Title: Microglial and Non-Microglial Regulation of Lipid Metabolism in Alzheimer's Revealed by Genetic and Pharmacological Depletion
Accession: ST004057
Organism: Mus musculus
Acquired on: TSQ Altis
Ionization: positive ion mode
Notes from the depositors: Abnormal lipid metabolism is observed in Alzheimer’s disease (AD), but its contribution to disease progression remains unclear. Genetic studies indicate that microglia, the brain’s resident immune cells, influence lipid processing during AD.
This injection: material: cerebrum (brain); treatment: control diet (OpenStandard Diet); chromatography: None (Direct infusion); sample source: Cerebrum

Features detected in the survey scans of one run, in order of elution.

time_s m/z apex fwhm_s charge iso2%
5 939.7 4.9e5 5 - -
7 563.2 1.1e6 4 - -
7 561.3 6.5e5 4 - -
7 650.5 5.4e5 7 - -
7 652.5 5.3e5 11 - -
7 649.7 3.2e5 5 - -
8 645.5 8.4e5 4 - -
8 644.5 5.1e5 6 - -
8 601.6 3.5e5 5 - -
8 980.1 3.2e5 8 - -
9 710.2 8.3e5 7 - -
10 871.6 6.3e5 7 - -
11 541.1 9.1e5 4 - -
11 543.3 6.1e5 6 - -
11 542.1 5.8e5 4 1 -
11 579.1 3.1e5 13 - -
12 649.3 5.4e5 7 - -
12 691.0 2.9e5 6 - -
13 745.1 6.4e5 10 - -
14 685.3 5.1e5 38 - -
14 558.0 4.9e5 5 - -
14 928.3 4.6e5 9 - -
14 512.0 4.3e5 5 - -
14 559.4 3.9e5 17 - -
14 703.0 3.8e5 6 - -
14 823.1 3.6e5 9 - -
14 717.5 3.5e5 19 - -
14 686.9 3.4e5 9 - -
14 640.5 3.0e5 29 - -
15 900.6 7.0e5 20 - -
15 555.2 5.2e5 4 - -
15 704.2 4.3e5 4 - -
15 656.5 4.3e5 17 - -
15 598.9 4.2e5 11 - -
15 970.8 3.4e5 15 - -
16 674.9 9.7e5 14 - -
16 672.3 5.0e5 4 - -
16 873.6 4.6e5 26 1 -
16 954.7 3.7e5 6 - -
16 898.9 3.3e5 7 - -
16 956.4 3.2e5 48 - -
17 847.6 9.6e5 17 - -
17 551.2 5.9e5 9 1 -
17 612.9 4.4e5 7 - -
17 633.6 3.8e5 36 - -
17 551.8 2.9e5 8 - -
18 712.5 1.1e6 4 - -
18 539.1 5.4e5 5 - -
18 573.1 3.3e5 13 - -
18 919.2 2.8e5 18 - -
19 749.4 1.1e6 318 - -
19 748.8 7.2e5 5 - -
20 824.9 3.6e5 6 - -
20 699.5 3.6e5 357 - -
20 719.1 3.0e5 18 - -
21 645.7 3.7e5 12 - -
21 727.9 3.2e5 17 - -
22 691.5 3.9e5 36 - -
22 601.8 3.3e5 16 - -
22 617.1 3.1e5 13 - -
22 720.1 2.9e5 19 - -
24 629.7 3.6e5 14 - -
24 990.3 3.4e5 16 - -
24 989.4 3.2e5 10 - -
24 951.4 3.1e5 10 - -
25 748.9 8.1e5 7 - -
25 649.0 4.6e5 10 - -
25 565.2 3.0e5 36 - -
26 926.0 4.0e5 11 - -
26 744.4 3.3e5 26 - -
27 745.4 9.0e5 24 - -
27 985.6 3.2e5 306 - -
27 715.2 3.0e5 13 - -
28 716.7 3.1e5 18 - -
29 913.5 4.9e5 9 - -
29 896.5 3.9e5 35 - -
29 719.5 3.5e5 279 - -
29 553.6 3.2e5 10 - -
29 880.1 3.1e5 8 - -
30 941.9 3.1e5 24 - -
32 871.5 3.3e5 30 - -
33 965.7 3.1e5 13 - -
33 964.0 2.9e5 304 1 -
34 882.0 2.9e5 270 - -
35 596.2 3.4e5 19 - -
35 877.8 3.2e5 28 - -
35 892.3 3.0e5 14 - -
36 749.9 5.8e5 12 - -
36 534.9 3.5e5 9 - -
37 546.4 3.4e5 11 - -
38 724.2 8.9e5 6 - -
38 710.9 5.1e5 8 - -
38 890.9 3.2e5 11 - -
39 823.0 6.8e5 8 - -
39 599.0 5.5e5 10 - -
39 617.4 4.8e5 15 - -
39 728.0 4.0e5 15 - -
40 827.6 4.2e5 32 - -
40 667.3 3.8e5 33 - -
40 624.8 3.4e5 16 - -
